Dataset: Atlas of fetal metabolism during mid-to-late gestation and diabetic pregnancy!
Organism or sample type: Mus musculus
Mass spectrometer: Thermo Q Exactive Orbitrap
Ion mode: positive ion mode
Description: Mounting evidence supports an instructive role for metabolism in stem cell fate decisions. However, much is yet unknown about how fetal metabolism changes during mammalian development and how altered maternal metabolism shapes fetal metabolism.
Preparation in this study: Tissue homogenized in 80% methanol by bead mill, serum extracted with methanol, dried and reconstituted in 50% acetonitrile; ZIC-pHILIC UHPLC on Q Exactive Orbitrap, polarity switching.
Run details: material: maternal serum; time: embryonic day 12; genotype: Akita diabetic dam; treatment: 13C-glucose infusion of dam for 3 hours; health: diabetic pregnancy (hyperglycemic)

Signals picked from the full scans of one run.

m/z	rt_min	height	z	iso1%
274.958	13.87	9.1e4	-	-
279.914	13.87	5.7e4	-	-
284.869	13.87	5.7e4	-	-
434.890	13.87	4.8e4	-	-
417.864	13.87	2.1e4	-	-
439.846	13.87	1.5e4	-	-
325.896	13.87	1.4e4	-	-
300.843	13.87	1.0e4	-	-
294.100	13.87	9.1e3	-	-
469.019	13.87	8.7e3	-	-
173.080	13.87	7.9e3	-	-
473.974	13.87	7.1e3	-	-
444.801	13.87	7.1e3	-	-
495.847	13.87	6.1e3	-	-
315.079	13.92	2.5e5	1	10
76.040	13.92	5.5e4	-	-
212.114	13.92	1.5e4	-	-
230.990	13.92	1.2e4	-	-
136.042	13.92	1.2e4	-	-
212.137	13.92	1.1e4	-	-
490.891	13.92	6.8e3	-	-
189.113	13.92	5.3e3	-	-
154.086	13.92	4.4e3	-	-
155.106	13.99	1.6e4	-	-
134.045	13.99	7.9e3	-	-
139.050	13.99	7.8e3	-	-
117.066	13.99	6.8e3	-	-
181.089	13.99	6.1e3	-	-
168.096	13.99	5.4e3	-	-
314.170	13.99	5.2e3	-	-
264.158	13.99	4.5e3	-	-
193.143	13.99	4.4e3	-	-
196.117	13.99	4.2e3	-	-
337.898	14.05	2.3e5	-	-
354.924	14.05	1.5e5	-	-
342.853	14.05	7.3e4	-	-
359.880	14.05	6.2e4	-	-
364.835	14.05	6.1e4	-	-
172.116	14.05	4.8e4	-	-
386.817	14.05	2.0e4	-	-
284.196	14.05	1.3e4	-	-
342.201	14.05	8.3e3	-	-
380.809	14.05	8.3e3	-	-
118.052	14.05	7.0e3	-	-
474.870	14.05	6.7e3	-	-
358.827	14.05	6.1e3	-	-
232.117	14.05	5.7e3	-	-
225.122	14.05	4.8e3	-	-
315.157	14.10	2.4e4	-	-
212.073	14.10	1.1e4	-	-
118.073	14.10	6.3e3	-	-
135.080	14.10	6.1e3	-	-
104.059	14.10	6.0e3	-	-
278.210	14.10	5.9e3	-	-
382.199	14.10	5.3e3	-	-
236.112	14.10	4.7e3	-	-
216.123	14.10	4.7e3	-	-
174.148	14.10	4.4e3	-	-
162.076	14.16	1.8e4	-	-
171.137	14.16	1.5e4	-	-
89.071	14.16	6.4e3	-	-
309.164	14.16	5.7e3	-	-
177.086	14.22	5.6e3	-	-
160.060	14.22	4.4e3	-	-
177.148	14.22	4.3e3	-	-
148.060	14.28	9.3e3	-	-
118.051	14.28	6.4e3	-	-
286.200	14.28	5.2e3	-	-
278.902	14.34	6.0e3	-	-
104.043	14.40	7.1e3	-	-
249.195	14.40	4.3e3	-	-
158.922	14.46	1.2e4	-	-
173.128	14.46	8.1e3	-	-
274.175	14.46	7.3e3	-	-
150.120	14.46	4.3e3	-	-
277.094	14.51	9.3e3	-	-
117.102	14.51	6.0e3	-	-
164.920	14.51	4.7e3	-	-
206.102	14.57	4.5e3	-	-
193.988	14.64	4.9e3	-	-
251.993	14.64	4.4e3	-	-
213.094	14.69	1.8e4	-	-
157.097	14.69	7.8e3	-	-
274.930	14.69	5.4e3	-	-
104.099	14.69	4.7e3	-	-
352.970	14.75	1.0e4	-	-
412.887	14.75	4.8e3	-	-
160.108	14.81	4.1e3	-	-
212.058	14.86	2.7e4	-	-
212.009	14.86	1.9e4	-	-
354.035	14.86	8.7e3	-	-
223.979	14.86	7.2e3	-	-
198.148	14.86	5.5e3	-	-
149.059	14.86	4.7e3	-	-
234.076	14.93	3.8e5	-	-
346.981	14.93	4.9e4	1	16
261.120	14.93	4.0e4	1	12
375.936	14.93	3.9e4	-	-
212.084	14.93	3.7e4	-	-
378.899	14.93	3.3e4	-	-
